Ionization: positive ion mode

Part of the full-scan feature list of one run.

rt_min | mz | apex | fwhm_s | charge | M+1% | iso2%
17.72 | 550.526 | 3.9e1 | 9 | - | - | -
17.72 | 635.616 | 3.8e1 | 6 | - | - | -
17.72 | 603.561 | 3.8e1 | 7 | - | - | -
17.72 | 629.561 | 3.8e1 | 4 | - | - | -
17.73 | 589.546 | 4.1e1 | 9 | - | - | -
17.73 | 531.444 | 1.8e1 | 5 | - | - | -
17.73 | 509.461 | 1.8e1 | 4 | - | - | -
17.74 | 615.548 | 3.4e1 | 10 | - | - | -
17.74 | 215.132 | 2.2e1 | 5 | - | - | -
17.74 | 547.499 | 2.2e1 | 3 | - | - | -
17.74 | 498.493 | 1.3e1 | 4 | - | - | -
17.75 | 273.167 | 3.7e1 | 4 | - | - | -
17.75 | 692.694 | 3.4e1 | 4 | - | - | -
17.75 | 553.539 | 2.8e1 | 4 | - | - | -
17.75 | 145.988 | 2.7e1 | 4 | - | - | -
17.76 | 554.558 | 4.3e1 | 5 | - | - | -
17.76 | 603.547 | 4.0e1 | 4 | - | - | -
17.76 | 520.483 | 2.2e1 | 6 | - | - | -
17.76 | 173.082 | 1.3e1 | 5 | - | - | -
17.77 | 570.476 | 2.5e1 | 4 | - | - | -
17.77 | 597.621 | 2.1e1 | 4 | - | - | -
17.77 | 528.443 | 8.1e0 | 4 | - | - | -
17.77 | 552.540 | 4.2e1 | 3 | - | - | -
17.77 | 565.538 | 3.7e1 | 6 | - | - | -
17.77 | 581.575 | 3.4e1 | 4 | - | - | -
17.77 | 391.292 | 1.9e1 | 3 | - | - | -
17.77 | 331.204 | 1.3e1 | 3 | - | - | -
17.78 | 676.673 | 3.4e1 | 5 | - | - | -
17.79 | 532.490 | 2.4e1 | 5 | - | - | -
17.83 | 420.784 | 3.3e1 | 7 | - | - | -
17.83 | 201.975 | 2.9e1 | 3 | - | - | -
17.83 | 107.964 | 2.7e1 | 4 | - | - | -
17.83 | 403.799 | 2.5e1 | 3 | - | - | -
17.83 | 315.892 | 1.8e1 | 4 | - | - | -
17.83 | 137.963 | 4.1e1 | 5 | - | - | -
17.83 | 158.002 | 3.3e1 | 12 | - | - | -
17.83 | 374.793 | 3.0e1 | 5 | - | - | -
17.84 | 124.958 | 2.7e1 | 6 | - | - | -
17.85 | 117.959 | 2.4e1 | 4 | - | - | -
17.86 | 146.977 | 2.2e1 | 6 | - | - | -
17.86 | 423.768 | 2.0e1 | 3 | - | - | -
17.87 | 328.900 | 1.3e1 | 5 | - | - | -
17.88 | 362.794 | 2.4e1 | 5 | - | - | -
17.88 | 487.741 | 2.2e1 | 3 | - | - | -
17.88 | 255.913 | 2.1e1 | 5 | - | - | -
17.88 | 139.466 | 1.6e1 | 4 | - | - | -
17.88 | 342.809 | 2.6e1 | 3 | - | - | -
17.88 | 429.737 | 2.0e1 | 3 | - | - | -
17.88 | 112.515 | 1.2e1 | 3 | - | - | -
17.89 | 293.858 | 3.5e1 | 5 | - | - | -
17.89 | 398.753 | 2.6e1 | 4 | - | - | -
17.91 | 421.788 | 2.5e1 | 4 | - | - | -
17.91 | 434.721 | 2.2e1 | 3 | - | - | -
17.91 | 131.971 | 1.8e1 | 4 | - | - | -
17.92 | 111.519 | 2.2e1 | 6 | - | - | -
17.92 | 151.949 | 1.7e1 | 4 | - | - | -
17.93 | 425.785 | 1.5e1 | 2 | - | - | -
17.93 | 102.507 | 1.1e1 | 5 | - | - | -
17.93 | 100.009 | 6.1e0 | 3 | - | - | -
17.94 | 144.984 | 3.0e1 | 3 | - | - | -
17.94 | 256.901 | 2.7e1 | 4 | - | - | -
17.94 | 127.968 | 2.5e1 | 12 | - | - | -
17.94 | 127.458 | 2.1e1 | 3 | - | - | -
17.94 | 110.521 | 3.9e1 | 11 | - | - | -
17.94 | 117.940 | 3.5e1 | 5 | - | - | -
17.94 | 208.416 | 1.2e1 | 4 | - | - | -
17.94 | 148.471 | 1.1e1 | 5 | - | - | -
17.94 | 170.976 | 1.0e1 | 3 | - | - | -
17.94 | 218.869 | 8.1e0 | 3 | - | - | -
17.95 | 145.929 | 3.3e1 | 3 | - | - | -
17.95 | 153.003 | 1.7e1 | 3 | - | - | -
17.96 | 146.979 | 2.7e1 | 8 | - | - | -
17.96 | 200.999 | 1.9e1 | 9 | - | - | -
17.96 | 185.921 | 1.2e1 | 3 | - | - | -
17.98 | 478.722 | 1.0e1 | 4 | - | - | -
17.98 | 121.959 | 7.1e0 | 4 | - | - | -
17.98 | 462.814 | 6.1e0 | 4 | - | - | -
17.99 | 494.819 | 3.9e1 | 3 | - | - | -
18.00 | 406.807 | 2.7e1 | 5 | - | - | -
18.00 | 130.008 | 1.7e1 | 3 | - | - | -
18.00 | 217.865 | 1.6e1 | 6 | - | - | -
18.00 | 103.953 | 6.2e0 | 5 | - | - | -
18.01 | 288.893 | 1.8e1 | 6 | - | - | -
18.02 | 276.897 | 3.0e1 | 7 | - | - | -
18.02 | 525.701 | 2.2e1 | 4 | - | - | -
18.02 | 109.020 | 2.0e1 | 12 | - | - | -
18.02 | 223.994 | 1.6e1 | 4 | - | - | -
18.02 | 238.372 | 1.5e1 | 8 | - | - | -
18.03 | 183.989 | 2.6e1 | 3 | - | - | -
18.03 | 494.811 | 2.4e1 | 6 | - | - | -
18.03 | 136.462 | 1.5e1 | 8 | - | - | -
18.03 | 286.886 | 1.2e1 | 5 | - | - | -
18.03 | 122.969 | 9.1e0 | 6 | - | - | -
18.04 | 525.728 | 2.0e1 | 6 | - | - | -
18.04 | 217.858 | 1.9e1 | 5 | - | - | -
18.04 | 409.792 | 1.5e1 | 4 | - | - | -
18.04 | 134.473 | 7.1e0 | 5 | - | - | -
18.05 | 260.880 | 3.6e1 | 7 | - | - | -
18.05 | 115.964 | 3.0e1 | 9 | - | - | -
18.05 | 291.863 | 1.6e1 | 4 | - | - | -
18.05 | 330.795 | 9.1e0 | 2 | - | - | -
18.05 | 425.781 | 8.1e0 | 5 | - | - | -
18.05 | 149.958 | 2.8e1 | 12 | - | - | -
18.05 | 140.969 | 2.8e1 | 4 | - | - | -
18.05 | 127.455 | 1.8e1 | 7 | - | - | -
18.05 | 148.470 | 1.0e1 | 4 | - | - | -
18.05 | 127.961 | 9.1e0 | 5 | - | - | -
18.06 | 581.657 | 6.5e0 | 5 | - | - | -
18.07 | 264.885 | 1.4e1 | 4 | - | - | -
18.07 | 479.727 | 1.1e1 | 6 | - | - | -
18.07 | 567.663 | 5.1e0 | 3 | - | - | -
18.08 | 275.892 | 4.3e1 | 3 | - | - | -
18.08 | 115.968 | 3.6e1 | 9 | - | - | -
18.08 | 481.721 | 1.6e1 | 7 | - | - | -
18.08 | 301.891 | 1.0e1 | 7 | - | - | -
18.08 | 112.520 | 8.1e0 | 4 | - | - | -
18.09 | 244.870 | 3.3e1 | 8 | - | - | -
18.09 | 256.899 | 3.0e1 | 5 | - | - | -
18.09 | 184.981 | 2.4e1 | 5 | - | - | -
18.09 | 152.996 | 1.7e1 | 2 | - | - | -
18.09 | 291.876 | 1.5e1 | 7 | - | - | -
18.10 | 112.958 | 3.4e1 | 9 | - | - | -
18.10 | 109.962 | 7.1e0 | 5 | - | - | -
18.10 | 102.020 | 7.1e0 | 7 | - | - | -
18.10 | 129.952 | 1.9e1 | 4 | - | - | -
18.11 | 145.930 | 3.1e1 | 6 | - | - | -
18.11 | 276.901 | 2.9e1 | 4 | - | - | -
18.11 | 235.869 | 1.2e1 | 4 | - | - | -
18.11 | 234.867 | 5.1e0 | 4 | - | - | -
18.12 | 140.955 | 1.8e1 | 6 | - | - | -
18.13 | 509.725 | 2.8e1 | 6 | - | - | -
18.13 | 238.371 | 1.8e1 | 3 | - | - | -
18.13 | 272.887 | 1.1e1 | 2 | - | - | -
18.14 | 305.897 | 2.4e1 | 6 | - | - | -
18.14 | 142.667 | 4.1e0 | 4 | - | - | -
18.15 | 156.966 | 2.4e1 | 9 | - | - | -
18.15 | 274.336 | 7.1e0 | 4 | - | - | -
18.17 | 259.891 | 3.5e1 | 5 | - | - | -
18.17 | 184.986 | 1.9e1 | 5 | - | - | -
18.17 | 193.930 | 1.1e1 | 6 | - | - | -
18.17 | 297.882 | 9.1e0 | 3 | - | - | -
18.17 | 105.952 | 4.1e0 | 5 | - | - | -
18.18 | 100.509 | 2.0e1 | 10 | - | - | -
18.18 | 248.868 | 1.2e1 | 5 | - | - | -
18.19 | 140.961 | 1.5e1 | 5 | - | - | -
18.19 | 138.993 | 8.1e0 | 3 | - | - | -
18.21 | 147.965 | 1.5e1 | 4 | - | - | -
18.21 | 111.521 | 4.1e0 | 7 | - | - | -
18.21 | 115.965 | 3.4e1 | 4 | - | - | -
18.21 | 553.690 | 7.1e0 | 4 | - | - | -
18.22 | 110.517 | 5.1e0 | 8 | - | - | -
18.23 | 263.871 | 3.4e1 | 3 | - | - | -
18.23 | 131.976 | 1.2e1 | 9 | - | - | -
18.23 | 158.006 | 1.0e1 | 4 | - | - | -
18.23 | 187.962 | 1.0e1 | 7 | - | - | -
18.23 | 102.012 | 7.1e0 | 6 | - | - | -
18.24 | 276.895 | 2.9e1 | 6 | - | - | -
18.24 | 406.805 | 9.1e0 | 3 | - | - | -
18.24 | 238.938 | 3.0e0 | 4 | - | - | -
18.25 | 130.008 | 8.4e0 | 4 | - | - | -
18.25 | 467.787 | 3.0e0 | 5 | - | - | -
18.25 | 210.938 | 3.0e0 | 6 | - | - | -
18.26 | 163.939 | 9.1e0 | 5 | - | - | -
18.27 | 117.932 | 2.3e1 | 3 | - | - | -
18.27 | 412.767 | 8.1e0 | 3 | - | - | -
18.27 | 265.858 | 7.6e0 | 3 | - | - | -
18.27 | 183.987 | 7.5e0 | 6 | - | - | -
18.27 | 145.933 | 3.8e1 | 5 | - | - | -
18.27 | 146.940 | 1.0e1 | 4 | - | - | -
18.27 | 153.947 | 9.1e0 | 7 | - | - | -
18.28 | 263.867 | 3.2e1 | 3 | - | - | -
18.28 | 259.891 | 2.4e1 | 3 | - | - | -
18.28 | 305.888 | 1.9e1 | 4 | - | - | -
18.28 | 184.986 | 1.2e1 | 6 | - | - | -
18.29 | 111.018 | 2.4e1 | 6 | - | - | -
18.29 | 163.944 | 1.0e1 | 3 | - | - | -
18.30 | 195.917 | 6.1e0 | 4 | - | - | -
18.30 | 105.953 | 5.1e0 | 3 | - | - | -
18.30 | 411.756 | 3.0e0 | 5 | - | - | -
18.31 | 129.951 | 6.6e0 | 4 | - | - | -
18.31 | 176.980 | 6.1e0 | 3 | - | - | -
18.31 | 127.968 | 4.1e0 | 5 | - | - | -
18.32 | 480.711 | 1.1e1 | 4 | - | - | -
18.32 | 101.966 | 8.1e0 | 3 | - | - | -
18.32 | 341.866 | 3.0e0 | 6 | - | - | -
18.32 | 370.834 | 3.0e0 | 3 | - | - | -
18.32 | 100.507 | 1.4e1 | 3 | - | - | -
18.32 | 406.792 | 1.0e1 | 4 | - | - | -
18.32 | 183.993 | 8.5e0 | 7 | - | - | -
18.32 | 169.978 | 6.1e0 | 4 | - | - | -
18.32 | 105.960 | 4.1e0 | 5 | - | - | -
18.32 | 527.702 | 3.0e0 | 4 | - | - | -
18.33 | 262.864 | 1.3e1 | 3 | - | - | -
18.34 | 301.871 | 7.1e0 | 5 | - | - | -
18.34 | 139.026 | 4.7e0 | 7 | - | - | -
18.34 | 552.688 | 4.1e0 | 5 | - | - | -
18.37 | 245.862 | 7.1e0 | 4 | - | - | -
18.38 | 193.925 | 1.8e1 | 13 | - | - | -
18.38 | 154.994 | 1.5e1 | 4 | - | - | -
18.38 | 163.105 | 7.1e0 | 5 | - | - | -
